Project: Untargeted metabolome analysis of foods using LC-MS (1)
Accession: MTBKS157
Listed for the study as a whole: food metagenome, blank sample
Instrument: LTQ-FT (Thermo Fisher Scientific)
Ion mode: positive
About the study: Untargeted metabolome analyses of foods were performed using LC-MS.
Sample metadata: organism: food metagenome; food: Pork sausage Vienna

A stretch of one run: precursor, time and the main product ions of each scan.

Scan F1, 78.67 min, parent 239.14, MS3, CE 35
170.8497;100.00 136.8593;78.03 123.1296;76.90 86.3863;62.11 221.2131;33.67

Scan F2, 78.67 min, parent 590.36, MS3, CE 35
447.8532;100.00 467.8809;3.09

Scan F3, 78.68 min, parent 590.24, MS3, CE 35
447.7831;100.00

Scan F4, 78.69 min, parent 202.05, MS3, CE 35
171.9707;100.00 143.9767;38.43 174.0054;34.62 170.8932;15.42 143.1006;13.40 159.9852;12.21 115.9514;7.67 173.3849;5.29 115.0167;2.99

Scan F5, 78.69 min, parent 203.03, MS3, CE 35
172.9526;100.00 175.0331;62.06 171.1477;27.98 144.9778;23.24 161.0047;22.81 144.0923;20.10 143.0690;14.82 116.9844;11.72 172.0043;10.80 174.2369;10.68 115.0376;7.97 116.0048;6.75 136.8262;5.61 159.4927;2.92

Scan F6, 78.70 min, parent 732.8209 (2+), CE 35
590.2879;100.00

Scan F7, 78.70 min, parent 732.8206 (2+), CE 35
590.2468;100.00

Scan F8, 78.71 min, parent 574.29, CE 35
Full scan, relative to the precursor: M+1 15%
432.4359;100.00 498.0976;68.16 484.4682;63.18 230.9385;58.89 363.0436;44.90 201.1415;38.11 505.9251;34.18 251.9972;31.20 286.0707;26.22 260.2222;24.87 288.0927;20.01 201.9252;13.51 448.3815;13.45 422.2411;11.54

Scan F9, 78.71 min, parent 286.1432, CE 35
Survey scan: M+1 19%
202.0673;100.00 203.0374;89.70 201.0755;38.35 136.0535;2.80 135.0353;2.23

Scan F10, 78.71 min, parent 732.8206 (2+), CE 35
590.5342;100.00

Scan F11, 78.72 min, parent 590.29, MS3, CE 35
447.7916;100.00 467.8783;2.77

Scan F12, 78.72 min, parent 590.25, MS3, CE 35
447.8260;100.00

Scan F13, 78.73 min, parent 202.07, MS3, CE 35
171.9848;100.00 174.0628;42.70 144.0340;30.44 160.0722;11.09 143.0539;7.19 115.9859;6.47 117.9060;2.41

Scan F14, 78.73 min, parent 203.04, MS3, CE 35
173.0059;100.00 175.1070;48.44 145.0309;34.67 174.4384;18.87 172.0022;16.38 144.0201;13.05 142.8521;12.36 160.9673;10.93 114.9672;9.11 171.0230;7.46 159.9672;4.71 133.1796;2.78 186.1374;2.20 117.0873;2.04

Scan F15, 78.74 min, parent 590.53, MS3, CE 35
448.0074;100.00 467.8763;2.40

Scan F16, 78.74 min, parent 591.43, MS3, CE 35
448.1331;100.00 468.1882;4.48

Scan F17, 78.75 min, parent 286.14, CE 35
201.0302;100.00

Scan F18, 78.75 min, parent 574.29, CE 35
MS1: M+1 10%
560.3619;100.00 287.1475;65.87 514.7487;64.89 518.2899;49.63 421.2338;37.74 489.3635;28.86 232.7655;26.54 382.4250;22.17 398.0485;17.76

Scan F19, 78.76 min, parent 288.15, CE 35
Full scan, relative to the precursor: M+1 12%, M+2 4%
202.0623;100.00 203.0501;89.94 201.0129;33.11 135.9348;3.14 135.0438;2.69

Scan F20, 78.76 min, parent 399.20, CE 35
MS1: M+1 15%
371.2121;100.00 369.2492;38.09 318.1429;30.64 329.3058;21.01 357.2376;20.65 383.4552;14.42 315.9859;3.92 360.0999;3.92

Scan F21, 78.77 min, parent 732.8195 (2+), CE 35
590.5116;100.00

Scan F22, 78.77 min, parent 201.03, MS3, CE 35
170.9750;100.00 142.9940;63.53 173.0342;57.76 158.9865;17.97 114.9453;12.79

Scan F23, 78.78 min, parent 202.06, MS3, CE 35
171.9632;100.00 143.9476;49.73 174.0398;42.21 160.0201;14.31 172.9758;11.32 143.0600;7.52 114.9948;5.56 116.1080;4.46 170.9603;3.08

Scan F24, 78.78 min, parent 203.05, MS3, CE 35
172.9948;100.00 175.0695;61.91 144.9657;41.06 143.0323;30.30 171.0658;26.15 143.9518;17.03 115.1620;11.36 161.1499;8.73 171.9816;7.13 174.1433;6.48 116.9842;5.70 160.0142;5.14 119.0375;4.54 128.8568;2.26

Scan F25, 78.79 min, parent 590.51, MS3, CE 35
447.9877;100.00 467.8931;2.20

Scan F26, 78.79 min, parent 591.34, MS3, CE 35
448.0724;100.00 467.8808;2.06

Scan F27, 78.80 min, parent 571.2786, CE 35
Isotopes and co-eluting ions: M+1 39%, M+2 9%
286.1851;100.00 201.1042;7.92

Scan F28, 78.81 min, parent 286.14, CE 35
200.9876;100.00 135.0587;2.23

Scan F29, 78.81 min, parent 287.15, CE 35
201.9983;100.00 201.0058;93.65 135.0559;2.50 174.1064;2.02

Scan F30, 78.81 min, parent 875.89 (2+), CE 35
1751.0790;100.00 591.0241;50.34 589.8674;29.91 669.3713;22.42 732.7227;19.35 857.5759;17.97 813.8269;17.42 639.7303;16.61 830.2686;15.50 738.1082;10.27 710.8067;9.20 553.9473;8.28 507.5359;7.57 376.2550;6.87
